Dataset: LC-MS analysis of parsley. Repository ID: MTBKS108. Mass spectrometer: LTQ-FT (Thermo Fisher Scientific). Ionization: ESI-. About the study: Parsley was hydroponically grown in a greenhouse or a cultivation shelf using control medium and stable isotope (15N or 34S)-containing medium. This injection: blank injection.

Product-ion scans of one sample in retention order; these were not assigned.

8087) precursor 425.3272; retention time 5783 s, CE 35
| m/z | rel. int. |
|---|---|
| 297.3359 | 1 |
| 309.3221 | 2 |
| 321.3307 | 1 |
| 339.3186 | 4 |
| 351.3380 | 1 |
| 363.3982 | 35 |
| 364.4416 | 2 |
| 365.1185 | 6 |
| 367.4346 | 2 |
| 379.4267 | 16 |
| 381.3040 | 14 |
| 389.3199 | 23 |
| 404.9570 | 5 |
| 407.3330 | 100 |

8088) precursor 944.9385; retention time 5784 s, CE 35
| m/z | rel. int. |
|---|---|
| 541.6877 | 4 |
| 577.6691 | 2 |
| 614.5135 | 6 |
| 640.2802 | 3 |
| 747.2265 | 3 |
| 754.9806 | 3 |
| 839.0422 | 3 |
| 880.8748 | 100 |
| 898.5543 | 5 |
| 901.0265 | 9 |
| 908.5082 | 2 |
| 924.9866 | 34 |
| 926.6877 | 6 |
| 927.9758 | 4 |

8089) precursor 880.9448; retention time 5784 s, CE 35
| m/z | rel. int. |
|---|---|
| 269.1567 | 51 |
| 381.1696 | 38 |
| 465.4160 | 37 |
| 531.0478 | 35 |
| 581.5345 | 37 |
| 720.6356 | 42 |
| 725.1164 | 65 |
| 822.9247 | 100 |
| 832.1133 | 32 |
| 834.7209 | 74 |
| 843.5598 | 34 |
| 845.7342 | 84 |
| 853.0235 | 30 |
| 862.8016 | 40 |

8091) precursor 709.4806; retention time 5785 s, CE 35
| m/z | rel. int. |
|---|---|
| 279.2240 | 100 |
| 280.3250 | 33 |
| 447.2728 | 16 |
| 448.1694 | 6 |
| 664.1620 | 2 |
| 666.3574 | 1 |
| 673.6630 | 2 |
| 691.5457 | 3 |
| 692.6008 | 3 |

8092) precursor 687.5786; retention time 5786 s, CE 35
| m/z | rel. int. |
|---|---|
| 433.3165 | 2 |
| 554.2783 | 2 |
| 625.7222 | 2 |
| 628.1771 | 2 |
| 641.6907 | 100 |
| 643.5016 | 2 |
| 647.7988 | 2 |
| 657.7470 | 2 |
| 667.0495 | 3 |
| 668.2510 | 3 |
| 669.4363 | 12 |
| 670.4459 | 2 |
| 671.5163 | 3 |
| 672.2414 | 2 |

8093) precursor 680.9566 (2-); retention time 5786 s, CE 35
| m/z | rel. int. |
|---|---|
| 255.1051 | 26 |
| 280.5403 | 20 |
| 381.1318 | 23 |
| 481.2762 | 31 |
| 573.9380 | 15 |
| 603.6450 | 23 |
| 612.6721 | 16 |
| 618.6459 | 19 |
| 621.6788 | 30 |
| 634.9188 | 18 |
| 644.1669 | 24 |
| 660.7349 | 18 |
| 662.3830 | 100 |
| 663.2045 | 73 |

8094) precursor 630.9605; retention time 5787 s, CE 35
| m/z | rel. int. |
|---|---|
| 281.0458 | 41 |
| 285.1892 | 17 |
| 325.3098 | 26 |
| 331.1951 | 26 |
| 380.9150 | 18 |
| 527.3498 | 17 |
| 584.9727 | 28 |
| 587.3737 | 28 |
| 596.6741 | 17 |
| 601.9615 | 17 |
| 603.5651 | 26 |
| 612.4648 | 100 |
| 613.6324 | 71 |
| 621.6675 | 39 |

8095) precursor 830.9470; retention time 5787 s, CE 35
| m/z | rel. int. |
|---|---|
| 412.3818 | 24 |
| 431.0809 | 29 |
| 553.2607 | 48 |
| 559.7568 | 28 |
| 571.0381 | 35 |
| 681.6759 | 37 |
| 761.7956 | 28 |
| 776.5451 | 30 |
| 784.6450 | 39 |
| 811.1892 | 30 |
| 812.4327 | 33 |
| 813.1349 | 58 |
| 813.9570 | 43 |
| 815.6996 | 100 |

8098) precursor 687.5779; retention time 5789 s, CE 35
| m/z | rel. int. |
|---|---|
| 281.3142 | 2 |
| 325.3962 | 2 |
| 369.2355 | 3 |
| 384.9290 | 3 |
| 433.1514 | 6 |
| 557.3273 | 2 |
| 613.3643 | 2 |
| 625.7820 | 4 |
| 641.0016 | 8 |
| 641.6186 | 100 |
| 643.8115 | 3 |
| 655.8387 | 2 |
| 669.1863 | 6 |
| 671.6257 | 4 |

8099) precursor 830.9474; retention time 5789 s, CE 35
| m/z | rel. int. |
|---|---|
| 391.3345 | 49 |
| 431.1585 | 37 |
| 498.2635 | 37 |
| 577.5275 | 42 |
| 581.0789 | 34 |
| 606.7007 | 38 |
| 707.3030 | 36 |
| 746.2897 | 57 |
| 770.4445 | 73 |
| 776.4604 | 52 |
| 787.5214 | 100 |
| 790.9890 | 54 |
| 812.4258 | 54 |
| 815.2191 | 40 |

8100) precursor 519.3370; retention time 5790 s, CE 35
| m/z | rel. int. |
|---|---|
| 263.0012 | 2 |
| 265.0683 | 13 |
| 459.2608 | 3 |
| 463.4102 | 5 |
| 465.1344 | 4 |
| 475.3408 | 36 |
| 476.4905 | 10 |
| 477.5483 | 4 |
| 483.4716 | 2 |
| 499.2173 | 5 |
| 501.3627 | 100 |
| 502.3331 | 26 |
| 503.3925 | 35 |
| 504.3452 | 16 |

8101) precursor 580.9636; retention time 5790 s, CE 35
| m/z | rel. int. |
|---|---|
| 281.0869 | 28 |
| 331.1659 | 23 |
| 393.3546 | 18 |
| 494.2029 | 19 |
| 517.9084 | 39 |
| 518.9767 | 60 |
| 519.6783 | 46 |
| 521.3588 | 42 |
| 535.3182 | 37 |
| 536.0997 | 60 |
| 537.2503 | 72 |
| 538.6873 | 24 |
| 562.4420 | 64 |
| 563.5186 | 100 |

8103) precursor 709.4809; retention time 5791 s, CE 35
| m/z | rel. int. |
|---|---|
| 279.2746 | 100 |
| 333.3487 | 1 |
| 447.3542 | 11 |
| 448.2589 | 3 |
| 649.2241 | 1 |
| 666.3149 | 1 |
| 676.3434 | 1 |
| 691.0900 | 3 |
| 691.8353 | 3 |
| 692.6251 | 4 |

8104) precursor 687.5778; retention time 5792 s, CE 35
| m/z | rel. int. |
|---|---|
| 416.8761 | 1 |
| 573.6064 | 1 |
| 619.3260 | 1 |
| 641.5686 | 100 |
| 643.8592 | 2 |
| 651.2171 | 2 |
| 667.2105 | 2 |
| 669.3231 | 7 |
| 670.5905 | 3 |

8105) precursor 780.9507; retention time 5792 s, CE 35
| m/z | rel. int. |
|---|---|
| 331.1027 | 6 |
| 480.9406 | 5 |
| 549.3092 | 7 |
| 581.0871 | 5 |
| 612.7551 | 5 |
| 666.5607 | 9 |
| 678.4518 | 10 |
| 700.8841 | 10 |
| 719.9717 | 5 |
| 721.6708 | 14 |
| 730.1757 | 5 |
| 736.7189 | 7 |
| 762.6177 | 100 |
| 763.5959 | 12 |

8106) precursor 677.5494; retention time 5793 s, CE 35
| m/z | rel. int. |
|---|---|
| 267.2015 | 8 |
| 572.0484 | 11 |
| 573.4185 | 20 |
| 579.8105 | 7 |
| 609.2244 | 14 |
| 613.4950 | 23 |
| 615.7929 | 27 |
| 619.5784 | 9 |
| 631.4499 | 42 |
| 632.2003 | 23 |
| 633.4123 | 31 |
| 639.5916 | 12 |
| 641.4664 | 36 |
| 659.5826 | 100 |

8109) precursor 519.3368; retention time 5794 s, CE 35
| m/z | rel. int. |
|---|---|
| 245.2924 | 1 |
| 248.9363 | 2 |
| 264.9988 | 12 |
| 266.0006 | 2 |
| 433.8149 | 2 |
| 434.4880 | 1 |
| 457.7769 | 2 |
| 473.2403 | 2 |
| 475.2968 | 24 |
| 476.3606 | 8 |
| 501.3675 | 100 |
| 502.4344 | 23 |
| 503.3876 | 36 |
| 504.4701 | 16 |

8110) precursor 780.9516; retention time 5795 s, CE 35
| m/z | rel. int. |
|---|---|
| 319.0629 | 6 |
| 330.9875 | 3 |
| 381.0797 | 5 |
| 431.7402 | 4 |
| 460.4618 | 5 |
| 469.0299 | 4 |
| 523.9866 | 10 |
| 610.3143 | 3 |
| 736.4908 | 8 |
| 742.0033 | 3 |
| 744.5392 | 4 |
| 753.6380 | 5 |
| 762.4473 | 100 |
| 763.6644 | 6 |

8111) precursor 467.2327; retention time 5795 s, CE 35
| m/z | rel. int. |
|---|---|
| 405.4779 | 3 |
| 407.4023 | 1 |
| 409.1440 | 1 |
| 421.4942 | 2 |
| 423.3781 | 4 |
| 431.4878 | 2 |
| 449.2668 | 100 |
| 450.2428 | 22 |
| 451.3110 | 3 |

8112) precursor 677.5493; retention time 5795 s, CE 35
| m/z | rel. int. |
|---|---|
| 473.2927 | 9 |
| 565.4185 | 11 |
| 609.0495 | 10 |
| 613.0059 | 11 |
| 614.7491 | 12 |
| 615.8217 | 26 |
| 619.4617 | 9 |
| 631.4667 | 17 |
| 633.3541 | 44 |
| 641.7220 | 14 |
| 643.4601 | 8 |
| 656.8541 | 16 |
| 659.4740 | 100 |
| 660.1879 | 10 |

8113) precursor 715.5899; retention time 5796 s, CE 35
| m/z | rel. int. |
|---|---|
| 459.4900 | 1 |
| 461.4771 | 42 |
| 598.9992 | 2 |
| 601.1926 | 1 |
| 615.2427 | 2 |
| 627.4059 | 1 |
| 651.5777 | 1 |
| 669.5158 | 8 |
| 670.3522 | 2 |
| 679.7241 | 1 |
| 683.7852 | 2 |
| 696.7295 | 3 |
| 697.5928 | 2 |
| 699.5972 | 100 |

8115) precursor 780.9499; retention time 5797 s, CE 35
| m/z | rel. int. |
|---|---|
| 269.1280 | 5 |
| 281.0873 | 15 |
| 318.9340 | 7 |
| 381.2272 | 4 |
| 478.1896 | 5 |
| 581.3517 | 6 |
| 591.0610 | 5 |
| 615.6357 | 8 |
| 620.7581 | 6 |
| 735.0204 | 7 |
| 736.4922 | 26 |
| 761.1299 | 5 |
| 762.5508 | 100 |
| 763.9724 | 20 |

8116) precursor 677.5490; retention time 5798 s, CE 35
| m/z | rel. int. |
|---|---|
| 212.1977 | 16 |
| 382.7906 | 19 |
| 587.7889 | 15 |
| 589.6027 | 19 |
| 591.4171 | 15 |
| 592.8751 | 16 |
| 615.6135 | 51 |
| 617.5742 | 35 |
| 619.7498 | 15 |
| 630.9489 | 42 |
| 631.5800 | 19 |
| 633.2844 | 54 |
| 659.4833 | 100 |
| 660.3258 | 36 |

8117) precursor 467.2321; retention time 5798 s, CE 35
| m/z | rel. int. |
|---|---|
| 213.0052 | 1 |
| 311.3594 | 1 |
| 405.4495 | 5 |
| 407.3301 | 2 |
| 409.2651 | 1 |
| 422.6577 | 2 |
| 423.4702 | 6 |
| 431.3881 | 2 |
| 437.4610 | 1 |
| 449.2754 | 100 |
| 450.3899 | 19 |
| 451.2455 | 3 |
| 452.4566 | 1 |

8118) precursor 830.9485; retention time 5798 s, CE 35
| m/z | rel. int. |
|---|---|
| 331.0738 | 29 |
| 553.5219 | 23 |
| 575.4378 | 23 |
| 631.0144 | 80 |
| 716.2761 | 19 |
| 747.2561 | 23 |
| 770.7845 | 39 |
| 784.4883 | 64 |
| 790.9304 | 33 |
| 792.7264 | 42 |
| 794.6993 | 20 |
| 795.6427 | 30 |
| 812.3947 | 100 |
| 813.2945 | 43 |

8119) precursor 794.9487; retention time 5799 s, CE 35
| m/z | rel. int. |
|---|---|
| 420.3820 | 1 |
| 464.3239 | 6 |
| 537.4637 | 1 |
| 538.4673 | 3 |
| 730.9428 | 73 |
| 736.6071 | 2 |
| 748.5507 | 100 |
| 749.6364 | 1 |
| 751.1499 | 3 |
| 758.7764 | 2 |
| 775.1161 | 5 |
| 776.5300 | 2 |
| 777.5163 | 1 |
| 785.8854 | 1 |

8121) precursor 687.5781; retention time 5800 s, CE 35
| m/z | rel. int. |
|---|---|
| 433.4180 | 3 |
| 554.4102 | 2 |
| 581.1588 | 3 |
| 584.3626 | 3 |
| 606.5939 | 6 |
| 624.2463 | 4 |
| 630.5512 | 2 |
| 642.0432 | 38 |
| 642.7368 | 100 |
| 644.1498 | 6 |
| 652.3205 | 3 |
| 669.1678 | 4 |
| 670.1288 | 16 |
| 672.0121 | 3 |

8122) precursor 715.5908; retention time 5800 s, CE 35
| m/z | rel. int. |
|---|---|
| 261.1467 | 1 |
| 449.3033 | 1 |
| 461.4511 | 47 |
| 469.4156 | 1 |
| 637.3754 | 1 |
| 657.2838 | 1 |
| 669.2084 | 3 |
| 669.8854 | 1 |
| 671.5770 | 4 |
| 679.5574 | 2 |
| 695.1092 | 2 |
| 697.4862 | 5 |
| 699.6818 | 100 |

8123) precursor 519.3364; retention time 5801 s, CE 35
| m/z | rel. int. |
|---|---|
| 265.1412 | 13 |
| 266.1236 | 7 |
| 463.4675 | 3 |
| 465.4318 | 4 |
| 475.3602 | 43 |
| 476.4713 | 9 |
| 477.3125 | 3 |
| 478.4890 | 4 |
| 499.0838 | 2 |
| 500.3117 | 2 |
| 501.4245 | 100 |
| 502.3911 | 25 |
| 503.3389 | 37 |
| 504.4030 | 12 |

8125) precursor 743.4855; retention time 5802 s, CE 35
| m/z | rel. int. |
|---|---|
| 279.3164 | 15 |
| 281.2286 | 7 |
| 413.2697 | 14 |
| 414.2780 | 14 |
| 415.1529 | 6 |
| 489.1741 | 5 |
| 507.2670 | 39 |
| 508.3212 | 65 |
| 509.4434 | 49 |
| 681.0823 | 100 |
| 701.2076 | 7 |
| 701.8270 | 9 |
| 709.4714 | 8 |
| 727.5587 | 17 |

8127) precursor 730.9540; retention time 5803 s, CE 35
| m/z | rel. int. |
|---|---|
| 219.1567 | 42 |
| 331.0891 | 58 |
| 381.1414 | 63 |
| 399.1901 | 44 |
| 447.8407 | 45 |
| 481.1024 | 67 |
| 514.3071 | 38 |
| 519.6085 | 40 |
| 524.3112 | 45 |
| 668.1005 | 94 |
| 671.9489 | 41 |
| 684.2292 | 100 |
| 712.3561 | 73 |
| 713.0883 | 77 |

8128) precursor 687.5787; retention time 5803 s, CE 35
| m/z | rel. int. |
|---|---|
| 409.4938 | 3 |
| 416.8735 | 4 |
| 560.2217 | 2 |
| 588.0671 | 2 |
| 620.4778 | 3 |
| 628.1322 | 3 |
| 628.8697 | 4 |
| 641.9629 | 10 |
| 642.7061 | 100 |
| 643.9002 | 2 |
| 667.8126 | 3 |
| 668.8398 | 3 |
| 669.5740 | 2 |
| 670.5354 | 5 |

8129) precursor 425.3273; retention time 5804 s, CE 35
| m/z | rel. int. |
|---|---|
| 337.2916 | 4 |
| 339.3619 | 3 |
| 345.3725 | 2 |
| 351.1981 | 2 |
| 357.1574 | 3 |
| 363.4237 | 52 |
| 365.3092 | 3 |
| 367.2517 | 3 |
| 379.4562 | 19 |
| 380.4545 | 2 |
| 381.3039 | 13 |
| 389.2794 | 21 |
| 405.0421 | 2 |
| 407.4289 | 100 |

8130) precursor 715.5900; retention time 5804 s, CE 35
| m/z | rel. int. |
|---|---|
| 461.4761 | 43 |
| 489.2147 | 1 |
| 543.6776 | 1 |
| 627.4373 | 1 |
| 643.2860 | 1 |
| 657.3099 | 2 |
| 669.4963 | 7 |
| 697.1674 | 4 |
| 699.6445 | 100 |

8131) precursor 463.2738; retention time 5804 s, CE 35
| m/z | rel. int. |
|---|---|
| 209.0830 | 9 |
| 225.0127 | 1 |
| 371.3742 | 3 |
| 375.3816 | 1 |
| 377.2594 | 1 |
| 401.3419 | 2 |
| 419.3209 | 11 |
| 443.1718 | 6 |
| 444.5365 | 9 |
| 445.3441 | 49 |
| 446.5454 | 34 |
| 447.3870 | 100 |
| 448.4005 | 32 |
| 457.2700 | 2 |

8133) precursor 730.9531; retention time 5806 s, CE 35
| m/z | rel. int. |
|---|---|
| 280.9745 | 80 |
| 331.2265 | 62 |
| 368.9953 | 34 |
| 431.1094 | 64 |
| 480.8665 | 47 |
| 671.3350 | 31 |
| 671.9675 | 31 |
| 684.3462 | 67 |
| 685.1714 | 38 |
| 711.1218 | 49 |
| 712.4918 | 100 |
| 713.6661 | 50 |
| 714.7447 | 61 |
| 715.7594 | 49 |

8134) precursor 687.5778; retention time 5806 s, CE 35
| m/z | rel. int. |
|---|---|
| 427.3397 | 4 |
| 445.3713 | 6 |
| 591.5477 | 4 |
| 602.8925 | 4 |
| 618.4968 | 4 |
| 620.1824 | 7 |
| 622.5928 | 5 |
| 641.7286 | 22 |
| 642.6842 | 100 |
| 644.7982 | 6 |
| 650.4824 | 5 |
| 652.5692 | 6 |
| 669.8671 | 8 |
| 671.8396 | 8 |

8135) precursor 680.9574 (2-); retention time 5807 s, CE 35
| m/z | rel. int. |
|---|---|
| 331.3276 | 12 |
| 431.1372 | 10 |
| 480.9576 | 13 |
| 536.3908 | 13 |
| 564.6927 | 12 |
| 605.2684 | 9 |
| 607.4500 | 10 |
| 620.7627 | 15 |
| 621.5283 | 17 |
| 636.6689 | 15 |
| 637.4820 | 13 |
| 661.0701 | 23 |
| 662.5966 | 100 |
| 663.6950 | 34 |

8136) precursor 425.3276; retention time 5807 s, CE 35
| m/z | rel. int. |
|---|---|
| 327.1119 | 1 |
| 339.1059 | 2 |
| 361.2430 | 1 |
| 363.3754 | 50 |
| 365.3487 | 4 |
| 366.8793 | 2 |
| 377.2668 | 1 |
| 379.4062 | 17 |
| 380.7700 | 3 |
| 383.1620 | 1 |
| 389.4428 | 19 |
| 395.2199 | 1 |
| 405.2718 | 2 |
| 407.2969 | 100 |

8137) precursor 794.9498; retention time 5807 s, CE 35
| m/z | rel. int. |
|---|---|
| 351.4311 | 2 |
| 464.0245 | 5 |
| 604.3439 | 1 |
| 679.4299 | 1 |
| 710.3565 | 2 |
| 730.9299 | 100 |
| 738.0855 | 2 |
| 748.4520 | 78 |
| 749.4931 | 1 |
| 750.6953 | 3 |
| 754.7857 | 2 |
| 764.5499 | 1 |
| 775.5357 | 2 |
| 776.6890 | 7 |

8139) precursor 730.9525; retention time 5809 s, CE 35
| m/z | rel. int. |
|---|---|
| 269.1576 | 17 |
| 281.0481 | 28 |
| 326.3356 | 13 |
| 331.0459 | 47 |
| 381.1583 | 20 |
| 431.0510 | 19 |
| 536.7251 | 28 |
| 580.9462 | 13 |
| 669.9545 | 19 |
| 684.9444 | 21 |
| 686.5475 | 21 |
| 712.4996 | 100 |
| 713.4892 | 74 |
| 714.4559 | 19 |

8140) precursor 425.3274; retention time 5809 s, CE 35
| m/z | rel. int. |
|---|---|
| 295.3422 | 1 |
| 335.4025 | 2 |
| 337.3717 | 3 |
| 363.4108 | 47 |
| 365.2727 | 3 |
| 367.2474 | 4 |
| 379.4331 | 21 |
| 389.4467 | 27 |
| 405.1184 | 7 |
| 407.3484 | 100 |
| 408.2986 | 1 |

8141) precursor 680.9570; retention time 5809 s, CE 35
| m/z | rel. int. |
|---|---|
| 275.3243 | 24 |
| 281.0821 | 30 |
| 290.3487 | 16 |
| 381.1521 | 21 |
| 480.9795 | 16 |
| 603.3444 | 20 |
| 612.1955 | 16 |
| 622.3188 | 24 |
| 634.9557 | 29 |
| 636.7578 | 33 |
| 648.3576 | 18 |
| 661.1732 | 50 |
| 662.4380 | 100 |
| 663.4661 | 50 |

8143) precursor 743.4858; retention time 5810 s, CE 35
| m/z | rel. int. |
|---|---|
| 278.3409 | 7 |
| 279.3322 | 7 |
| 280.3184 | 8 |
| 413.2481 | 9 |
| 414.3290 | 11 |
| 507.3505 | 20 |
| 508.3240 | 100 |
| 509.3784 | 53 |
| 604.8751 | 5 |
| 681.0920 | 79 |
| 700.4318 | 6 |
| 725.0517 | 10 |
| 726.4183 | 5 |
| 727.4496 | 8 |

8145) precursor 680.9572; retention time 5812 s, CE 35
| m/z | rel. int. |
|---|---|
| 331.0826 | 26 |
| 381.0484 | 16 |
| 481.1071 | 20 |
| 497.5317 | 19 |
| 592.8472 | 17 |
| 614.7968 | 19 |
| 620.5490 | 19 |
| 634.4614 | 18 |
| 636.4774 | 22 |
| 637.5672 | 30 |
| 646.5546 | 19 |
| 651.0019 | 20 |
| 662.5729 | 100 |
| 663.4997 | 76 |

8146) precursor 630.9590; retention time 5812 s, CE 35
| m/z | rel. int. |
|---|---|
| 281.0119 | 27 |
| 318.9573 | 25 |
| 381.0084 | 49 |
| 497.1412 | 17 |
| 513.8350 | 17 |
| 526.1362 | 28 |
| 552.2564 | 18 |
| 565.2557 | 17 |
| 566.6690 | 19 |
| 567.4095 | 22 |
| 571.2159 | 51 |
| 587.6739 | 28 |
| 600.3531 | 21 |
| 612.5720 | 100 |

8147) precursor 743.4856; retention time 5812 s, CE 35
| m/z | rel. int. |
|---|---|
| 278.9391 | 11 |
| 280.3505 | 13 |
| 412.4384 | 8 |
| 413.3513 | 7 |
| 415.3541 | 9 |
| 416.3217 | 12 |
| 507.4341 | 30 |
| 508.3840 | 58 |
| 509.3956 | 69 |
| 513.9774 | 6 |
| 680.9763 | 100 |
| 698.9232 | 6 |
| 701.6463 | 8 |
| 727.4135 | 10 |

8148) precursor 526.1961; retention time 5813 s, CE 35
| m/z | rel. int. |
|---|---|
| 441.8108 | 7 |
| 451.3782 | 7 |
| 464.2648 | 4 |
| 479.4037 | 7 |
| 480.2578 | 13 |
| 481.4327 | 15 |
| 482.5151 | 6 |
| 483.5381 | 5 |
| 489.4599 | 5 |
| 490.5654 | 10 |
| 506.1106 | 5 |
| 507.3928 | 64 |
| 508.6177 | 44 |
| 509.3626 | 100 |

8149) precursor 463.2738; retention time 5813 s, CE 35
| m/z | rel. int. |
|---|---|
| 209.0539 | 11 |
| 209.7887 | 1 |
| 300.0463 | 2 |
| 403.1883 | 2 |
| 415.1713 | 1 |
| 417.3339 | 3 |
| 421.4552 | 1 |
| 431.1218 | 1 |
| 443.0792 | 1 |
| 445.2805 | 67 |
| 446.4431 | 24 |
| 447.3489 | 100 |
| 448.2688 | 34 |

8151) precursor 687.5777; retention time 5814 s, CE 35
| m/z | rel. int. |
|---|---|
| 281.2253 | 2 |
| 447.1600 | 1 |
| 459.3381 | 1 |
| 556.0686 | 1 |
| 599.2809 | 2 |
| 607.7194 | 2 |
| 627.7776 | 2 |
| 633.0762 | 1 |
| 641.5916 | 100 |
| 643.5552 | 3 |
| 651.2089 | 3 |
| 669.2278 | 9 |
| 671.1321 | 4 |
| 672.1115 | 1 |

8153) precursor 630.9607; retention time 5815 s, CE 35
| m/z | rel. int. |
|---|---|
| 330.9493 | 20 |
| 368.9125 | 21 |
| 381.1628 | 33 |
| 431.0036 | 27 |
| 521.5993 | 16 |
| 525.2510 | 15 |
| 570.5159 | 26 |
| 571.7845 | 27 |
| 573.5469 | 35 |
| 584.0657 | 29 |
| 585.3754 | 55 |
| 586.4442 | 33 |
| 612.2567 | 39 |
| 613.2716 | 100 |

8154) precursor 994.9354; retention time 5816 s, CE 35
| m/z | rel. int. |
|---|---|
| 405.2268 | 3 |
| 480.1816 | 6 |
| 589.6293 | 3 |
| 593.2779 | 7 |
| 638.2922 | 5 |
| 780.3590 | 3 |
| 806.6433 | 6 |
| 915.5381 | 3 |
| 930.8983 | 100 |
| 950.9377 | 15 |
| 960.9248 | 5 |
| 974.9807 | 10 |
| 975.8972 | 6 |
| 978.1305 | 4 |

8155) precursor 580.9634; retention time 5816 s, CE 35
| m/z | rel. int. |
|---|---|
| 318.9450 | 19 |
| 331.1208 | 20 |
| 493.2748 | 27 |
| 507.3932 | 22 |
| 518.6863 | 50 |
| 519.7912 | 23 |
| 521.1661 | 29 |
| 534.1528 | 27 |
| 536.4880 | 74 |
| 537.5425 | 22 |
| 545.3251 | 46 |
| 562.6417 | 78 |
| 563.4803 | 100 |
| 565.5222 | 19 |

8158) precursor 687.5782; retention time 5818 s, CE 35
| m/z | rel. int. |
|---|---|
| 373.7359 | 2 |
| 404.8865 | 2 |
| 411.2977 | 2 |
| 439.1317 | 2 |
| 461.4360 | 2 |
| 543.2524 | 2 |
| 617.3882 | 2 |
| 627.4089 | 3 |
| 629.3102 | 2 |
| 641.6157 | 100 |
| 651.1979 | 2 |
| 658.8830 | 3 |
| 667.1609 | 2 |
| 669.3283 | 13 |

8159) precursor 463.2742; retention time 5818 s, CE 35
| m/z | rel. int. |
|---|---|
| 209.0164 | 17 |
| 210.8905 | 2 |
| 391.3879 | 3 |
| 395.3785 | 1 |
| 399.3715 | 1 |
| 403.3928 | 2 |
| 416.4848 | 1 |
| 419.1000 | 11 |
| 443.1006 | 2 |
| 445.2022 | 57 |
| 446.3676 | 21 |
| 447.3925 | 100 |
| 448.4175 | 34 |
| 457.2686 | 2 |

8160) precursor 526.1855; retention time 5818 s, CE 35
| m/z | rel. int. |
|---|---|
| 420.2881 | 5 |
| 445.4406 | 6 |
| 463.3840 | 6 |
| 464.5346 | 7 |
| 465.5248 | 19 |
| 466.5096 | 7 |
| 479.3040 | 7 |
| 480.1578 | 6 |
| 481.5695 | 21 |
| 489.4404 | 7 |
| 495.7277 | 5 |
| 507.3891 | 54 |
| 508.4471 | 30 |
| 509.3340 | 100 |

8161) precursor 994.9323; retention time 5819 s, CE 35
| m/z | rel. int. |
|---|---|
| 453.3221 | 4 |
| 594.2155 | 4 |
| 707.0709 | 3 |
| 738.4352 | 4 |
| 740.7515 | 6 |
| 908.4880 | 4 |
| 930.9178 | 100 |
| 935.3314 | 4 |
| 948.1472 | 5 |
| 950.6541 | 2 |
| 951.4573 | 4 |
| 954.9365 | 3 |
| 958.6536 | 3 |
| 974.9578 | 12 |

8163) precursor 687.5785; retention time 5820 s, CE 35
| m/z | rel. int. |
|---|---|
| 434.2120 | 1 |
| 461.3727 | 2 |
| 493.3526 | 2 |
| 619.2440 | 1 |
| 627.7958 | 2 |
| 635.5491 | 1 |
| 641.6157 | 100 |
| 642.3016 | 1 |
| 643.3027 | 3 |
| 651.4842 | 2 |
| 656.2319 | 2 |
| 669.0772 | 6 |
| 669.7727 | 6 |
| 671.2207 | 3 |

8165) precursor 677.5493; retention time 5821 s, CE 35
| m/z | rel. int. |
|---|---|
| 581.1292 | 12 |
| 610.2855 | 14 |
| 613.0489 | 12 |
| 615.7263 | 37 |
| 617.3132 | 17 |
| 619.7285 | 17 |
| 631.5828 | 8 |
| 633.0113 | 6 |
| 633.6870 | 21 |
| 634.4069 | 7 |
| 641.3592 | 10 |
| 647.7770 | 6 |
| 659.5035 | 100 |
| 660.5962 | 5 |

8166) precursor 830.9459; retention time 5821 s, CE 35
| m/z | rel. int. |
|---|---|
| 297.0042 | 48 |
| 397.3568 | 39 |
| 528.2797 | 40 |
| 595.0931 | 46 |
| 627.9753 | 36 |
| 700.6544 | 65 |
| 770.6548 | 100 |
| 776.7808 | 71 |
| 784.6168 | 82 |
| 787.8555 | 39 |
| 793.4164 | 35 |
| 811.1231 | 38 |
| 812.5280 | 60 |
| 813.4578 | 73 |

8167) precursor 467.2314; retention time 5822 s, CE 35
| m/z | rel. int. |
|---|---|
| 212.8867 | 1 |
| 405.4185 | 4 |
| 409.3908 | 3 |
| 421.4663 | 2 |
| 422.5006 | 2 |
| 423.5063 | 8 |
| 431.4230 | 2 |
| 448.6945 | 8 |
| 449.3193 | 100 |
| 450.3051 | 30 |
| 451.3087 | 5 |
| 452.5331 | 1 |

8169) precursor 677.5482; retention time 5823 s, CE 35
| m/z | rel. int. |
|---|---|
| 530.2348 | 7 |
| 549.2679 | 9 |
| 593.0502 | 10 |
| 597.4765 | 9 |
| 603.5682 | 7 |
| 609.0739 | 9 |
| 613.0530 | 15 |
| 615.6620 | 25 |
| 619.4180 | 15 |
| 631.4264 | 17 |
| 632.8268 | 17 |
| 633.6486 | 34 |
| 641.1627 | 18 |
| 659.5668 | 100 |

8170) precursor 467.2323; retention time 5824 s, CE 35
| m/z | rel. int. |
|---|---|
| 213.2188 | 1 |
| 351.2050 | 1 |
| 407.3225 | 3 |
| 409.2424 | 1 |
| 423.1077 | 8 |
| 423.7608 | 2 |
| 431.4902 | 2 |
| 448.7008 | 6 |
| 449.3123 | 100 |
| 450.2678 | 24 |
| 451.3098 | 3 |

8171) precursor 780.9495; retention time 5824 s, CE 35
| m/z | rel. int. |
|---|---|
| 269.1146 | 7 |
| 331.1759 | 5 |
| 381.0510 | 6 |
| 465.6770 | 6 |
| 530.9952 | 10 |
| 720.7502 | 10 |
| 721.7305 | 5 |
| 724.3997 | 12 |
| 735.8360 | 7 |
| 736.7115 | 14 |
| 737.7642 | 5 |
| 761.9466 | 23 |
| 762.6176 | 100 |
| 763.7770 | 8 |

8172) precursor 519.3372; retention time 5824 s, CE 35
| m/z | rel. int. |
|---|---|
| 265.0377 | 12 |
| 266.0969 | 6 |
| 457.7810 | 1 |
| 463.2680 | 4 |
| 465.3403 | 3 |
| 473.2272 | 1 |
| 475.3444 | 33 |
| 476.2995 | 8 |
| 477.5710 | 2 |
| 483.2183 | 2 |
| 501.4141 | 100 |
| 502.3403 | 25 |
| 503.3277 | 27 |
| 504.4573 | 17 |

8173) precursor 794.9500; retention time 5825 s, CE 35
| m/z | rel. int. |
|---|---|
| 354.1843 | 1 |
| 537.5402 | 2 |
| 538.3634 | 5 |
| 706.8146 | 4 |
| 710.4257 | 3 |
| 730.9302 | 100 |
| 748.5795 | 46 |
| 751.1671 | 7 |
| 753.6016 | 2 |
| 758.3426 | 3 |
| 775.0751 | 8 |
| 776.4907 | 5 |
| 777.6287 | 3 |
| 785.4875 | 2 |

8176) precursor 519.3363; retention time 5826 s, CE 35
| m/z | rel. int. |
|---|---|
| 265.1260 | 9 |
| 455.3177 | 2 |
| 457.4296 | 2 |
| 463.3293 | 3 |
| 465.4335 | 3 |
| 473.2755 | 2 |
| 475.2918 | 39 |
| 476.3588 | 11 |
| 477.4244 | 3 |
| 498.9888 | 2 |
| 501.3720 | 100 |
| 502.3194 | 38 |
| 503.3047 | 40 |
| 504.4351 | 14 |

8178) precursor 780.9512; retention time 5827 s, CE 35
| m/z | rel. int. |
|---|---|
| 281.2265 | 6 |
| 331.0034 | 11 |
| 381.0502 | 6 |
| 407.4448 | 7 |
| 481.3730 | 5 |
| 581.1937 | 6 |
| 634.3427 | 6 |
| 704.6420 | 11 |
| 722.5557 | 13 |
| 734.5101 | 12 |
| 735.4869 | 12 |
| 737.3725 | 9 |
| 762.0804 | 12 |
| 762.6946 | 100 |

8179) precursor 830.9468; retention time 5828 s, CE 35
| m/z | rel. int. |
|---|---|
| 331.1124 | 21 |
| 439.0439 | 37 |
| 455.4381 | 30 |
| 551.5835 | 31 |
| 560.0480 | 20 |
| 577.3459 | 100 |
| 680.9026 | 32 |
| 730.5417 | 19 |
| 762.5516 | 21 |
| 770.5128 | 27 |
| 784.3194 | 34 |
| 786.9182 | 17 |
| 811.9850 | 20 |
| 815.5135 | 37 |

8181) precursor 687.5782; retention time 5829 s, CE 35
| m/z | rel. int. |
|---|---|
| 433.8559 | 3 |
| 537.1285 | 5 |
| 581.1433 | 3 |
| 605.5816 | 3 |
| 620.5480 | 9 |
| 628.1448 | 3 |
| 642.1780 | 54 |
| 642.7991 | 100 |
| 645.1199 | 8 |
| 645.7402 | 5 |
| 656.3846 | 5 |
| 669.3817 | 7 |
| 670.5244 | 5 |
| 671.3039 | 7 |

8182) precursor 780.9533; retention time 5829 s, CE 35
| m/z | rel. int. |
|---|---|
| 281.0781 | 12 |
| 381.2699 | 5 |
| 432.5002 | 6 |
| 495.3436 | 7 |
| 622.6926 | 6 |
| 694.5953 | 10 |
| 720.2549 | 6 |
| 735.4042 | 9 |
| 736.6341 | 20 |
| 737.7831 | 9 |
| 761.1342 | 8 |
| 762.5665 | 100 |
| 763.6862 | 10 |
| 767.1768 | 8 |

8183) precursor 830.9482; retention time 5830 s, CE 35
| m/z | rel. int. |
|---|---|
| 268.9198 | 29 |
| 319.1297 | 18 |
| 380.9229 | 28 |
| 387.0922 | 19 |
| 403.4179 | 19 |
| 405.2711 | 17 |
| 533.6343 | 24 |
| 577.4926 | 56 |
| 699.3181 | 28 |
| 770.5939 | 100 |
| 776.6760 | 26 |
| 786.6548 | 32 |
| 812.6536 | 99 |
| 815.8129 | 73 |

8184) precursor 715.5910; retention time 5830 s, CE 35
| m/z | rel. int. |
|---|---|
| 461.3172 | 41 |
| 465.4238 | 1 |
| 467.2211 | 2 |
| 608.1648 | 1 |
| 647.2576 | 2 |
| 655.4163 | 3 |
| 661.5648 | 1 |
| 669.6479 | 1 |
| 671.3962 | 5 |
| 679.1431 | 1 |
| 681.3932 | 2 |
| 697.3276 | 6 |
| 699.6100 | 100 |

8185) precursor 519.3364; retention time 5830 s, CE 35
| m/z | rel. int. |
|---|---|
| 265.1423 | 13 |
| 417.3972 | 3 |
| 459.3185 | 4 |
| 461.3692 | 3 |
| 472.8045 | 2 |
| 473.9833 | 3 |
| 475.3752 | 54 |
| 476.3227 | 20 |
| 477.4551 | 4 |
| 499.2319 | 3 |
| 501.4391 | 100 |
| 502.5350 | 41 |
| 503.4909 | 38 |
| 504.3797 | 15 |

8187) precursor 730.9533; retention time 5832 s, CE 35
| m/z | rel. int. |
|---|---|
| 219.0624 | 39 |
| 269.1191 | 43 |
| 281.1578 | 56 |
| 480.9854 | 100 |
| 531.1212 | 45 |
| 627.7419 | 33 |
| 631.4086 | 33 |
| 684.4027 | 33 |
| 686.0477 | 60 |
| 687.0275 | 55 |
| 696.5986 | 36 |
| 712.2457 | 80 |
| 713.4113 | 40 |
| 715.4652 | 59 |

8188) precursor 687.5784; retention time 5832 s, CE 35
| m/z | rel. int. |
|---|---|
| 428.5023 | 2 |
| 614.2208 | 2 |
| 619.0458 | 2 |
| 620.2585 | 2 |
| 628.8159 | 6 |
| 641.1550 | 2 |
| 642.0406 | 9 |
| 642.6699 | 100 |
| 644.2391 | 4 |
| 650.5430 | 3 |
| 652.7947 | 2 |
| 670.4147 | 8 |
| 671.6246 | 7 |
| 673.2739 | 2 |

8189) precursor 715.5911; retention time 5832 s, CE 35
| m/z | rel. int. |
|---|---|
| 368.0820 | 1 |
| 413.3264 | 1 |
| 461.3741 | 42 |
| 535.4244 | 1 |
| 596.7491 | 1 |
| 603.8137 | 1 |
| 669.4185 | 4 |
| 671.1189 | 4 |
| 680.1566 | 1 |
| 697.4671 | 4 |
| 699.6942 | 100 |

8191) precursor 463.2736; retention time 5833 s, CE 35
| m/z | rel. int. |
|---|---|
| 208.9292 | 12 |
| 225.0646 | 2 |
| 264.7989 | 2 |
| 403.3677 | 2 |
| 419.4349 | 7 |
| 427.4940 | 3 |
| 435.3642 | 1 |
| 441.1826 | 2 |
| 443.0556 | 2 |
| 444.7803 | 7 |
| 445.4307 | 49 |
| 446.5079 | 20 |
| 447.2963 | 100 |
| 448.3320 | 36 |

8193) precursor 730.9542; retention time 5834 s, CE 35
| m/z | rel. int. |
|---|---|
| 331.0206 | 50 |
| 381.1579 | 84 |
| 411.2597 | 38 |
| 431.1426 | 54 |
| 469.0904 | 54 |
| 600.2344 | 41 |
| 667.2882 | 57 |
| 671.6893 | 45 |
| 684.5971 | 48 |
| 710.9329 | 63 |
| 712.1515 | 100 |
| 712.8839 | 93 |
| 713.7296 | 35 |
| 715.6253 | 60 |

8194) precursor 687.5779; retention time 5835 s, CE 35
| m/z | rel. int. |
|---|---|
| 549.4931 | 2 |
| 570.1763 | 3 |
| 581.0478 | 2 |
| 605.8045 | 2 |
| 609.4556 | 2 |
| 627.2595 | 2 |
| 628.0597 | 2 |
| 641.9910 | 25 |
| 642.6891 | 100 |
| 644.1152 | 6 |
| 645.7766 | 3 |
| 668.9860 | 2 |
| 670.2427 | 10 |
| 671.1932 | 2 |

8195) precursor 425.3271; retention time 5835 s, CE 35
| m/z | rel. int. |
|---|---|
| 337.4058 | 3 |
| 339.3355 | 3 |
| 351.4262 | 2 |
| 363.3233 | 49 |
| 365.4497 | 5 |
| 367.3369 | 6 |
| 379.4237 | 18 |
| 380.7023 | 2 |
| 381.4708 | 24 |
| 389.3522 | 26 |
| 397.2006 | 3 |
| 405.0886 | 6 |
| 406.1542 | 4 |
| 407.3311 | 100 |

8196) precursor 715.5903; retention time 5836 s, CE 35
| m/z | rel. int. |
|---|---|
| 381.2693 | 1 |
| 461.4124 | 50 |
| 510.2363 | 3 |
| 657.4056 | 1 |
| 668.8358 | 4 |
| 669.6837 | 3 |
| 671.6043 | 3 |
| 679.2507 | 3 |
| 680.0255 | 1 |
| 697.5762 | 11 |
| 698.7248 | 3 |
| 699.5888 | 100 |
| 700.2019 | 3 |
| 706.0490 | 1 |

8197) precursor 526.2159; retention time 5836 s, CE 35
| m/z | rel. int. |
|---|---|
| 419.8218 | 7 |
| 436.5125 | 8 |
| 463.4045 | 13 |
| 464.3947 | 9 |
| 465.5329 | 10 |
| 466.6647 | 9 |
| 480.1742 | 6 |
| 481.4249 | 11 |
| 482.3144 | 11 |
| 491.2125 | 10 |
| 495.4841 | 7 |
| 507.4153 | 59 |
| 508.6547 | 57 |
| 509.3524 | 100 |

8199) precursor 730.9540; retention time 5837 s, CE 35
| m/z | rel. int. |
|---|---|
| 281.0259 | 80 |
| 331.1141 | 100 |
| 381.2269 | 63 |
| 479.4052 | 47 |
| 580.9334 | 43 |
| 635.6152 | 50 |
| 651.4288 | 42 |
| 683.1351 | 47 |
| 684.5644 | 57 |
| 686.1536 | 52 |
| 687.3557 | 72 |
| 699.1701 | 65 |
| 712.5784 | 71 |
| 715.4832 | 57 |

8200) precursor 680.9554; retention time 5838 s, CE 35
| m/z | rel. int. |
|---|---|
| 281.2292 | 21 |
| 322.2650 | 18 |
| 380.8824 | 36 |
| 419.0669 | 20 |
| 566.5287 | 25 |
| 600.5030 | 17 |
| 612.2778 | 29 |
| 620.5403 | 22 |
| 622.3879 | 21 |
| 644.1133 | 19 |
| 646.6102 | 27 |
| 660.9172 | 35 |
| 662.6028 | 100 |
| 663.4066 | 45 |

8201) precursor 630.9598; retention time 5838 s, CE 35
| m/z | rel. int. |
|---|---|
| 281.0272 | 38 |
| 325.2569 | 17 |
| 381.0450 | 51 |
| 403.7610 | 18 |
| 482.5552 | 15 |
| 510.7194 | 20 |
| 545.6403 | 23 |
| 584.2124 | 20 |
| 587.0715 | 40 |
| 587.7889 | 16 |
| 603.2369 | 17 |
| 612.5374 | 100 |
| 613.6970 | 61 |
| 614.6476 | 34 |

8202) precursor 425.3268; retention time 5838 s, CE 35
| m/z | rel. int. |
|---|---|
| 287.2478 | 1 |
| 297.1692 | 1 |
| 337.3652 | 2 |
| 351.3234 | 2 |
| 357.2745 | 2 |
| 363.4238 | 61 |
| 365.3460 | 7 |
| 367.2327 | 7 |
| 379.3817 | 22 |
| 381.4104 | 23 |
| 382.9618 | 1 |
| 389.4491 | 19 |
| 405.1408 | 4 |
| 407.4300 | 100 |

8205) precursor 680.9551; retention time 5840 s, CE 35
| m/z | rel. int. |
|---|---|
| 281.0841 | 54 |
| 331.1733 | 35 |
| 367.2751 | 25 |
| 381.0593 | 43 |
| 431.0103 | 34 |
| 481.3981 | 35 |
| 612.4865 | 40 |
| 621.4173 | 26 |
| 633.4137 | 23 |
| 634.1161 | 30 |
| 641.5374 | 21 |
| 661.0081 | 29 |
| 662.5266 | 89 |
| 663.2979 | 100 |

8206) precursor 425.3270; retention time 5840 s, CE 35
| m/z | rel. int. |
|---|---|
| 297.3044 | 2 |
| 337.2668 | 2 |
| 351.3980 | 3 |
| 363.4420 | 53 |
| 365.3297 | 5 |
| 367.3602 | 6 |
| 379.3065 | 22 |
| 381.3573 | 25 |
| 382.2975 | 2 |
| 389.3893 | 24 |
| 397.1608 | 2 |
| 405.0466 | 7 |
| 406.4150 | 3 |
| 407.3717 | 100 |

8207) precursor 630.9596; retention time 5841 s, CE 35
| m/z | rel. int. |
|---|---|
| 281.0182 | 9 |
| 331.0494 | 24 |
| 332.1505 | 10 |
| 381.0696 | 12 |
| 430.8684 | 19 |
| 515.5267 | 9 |
| 544.5760 | 10 |
| 584.3530 | 10 |
| 585.2401 | 19 |
| 587.2442 | 10 |
| 598.1148 | 10 |
| 601.4848 | 9 |
| 612.3600 | 100 |
| 613.4536 | 19 |

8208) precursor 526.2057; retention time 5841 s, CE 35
| m/z | rel. int. |
|---|---|
| 453.4311 | 4 |
| 463.4097 | 6 |
| 465.2503 | 9 |
| 465.8570 | 4 |
| 479.2430 | 5 |
| 479.9874 | 10 |
| 481.2151 | 6 |
| 482.1424 | 5 |
| 490.0251 | 4 |
| 491.7633 | 4 |
| 507.4252 | 57 |
| 508.2996 | 20 |
| 509.3474 | 100 |
| 511.5543 | 3 |
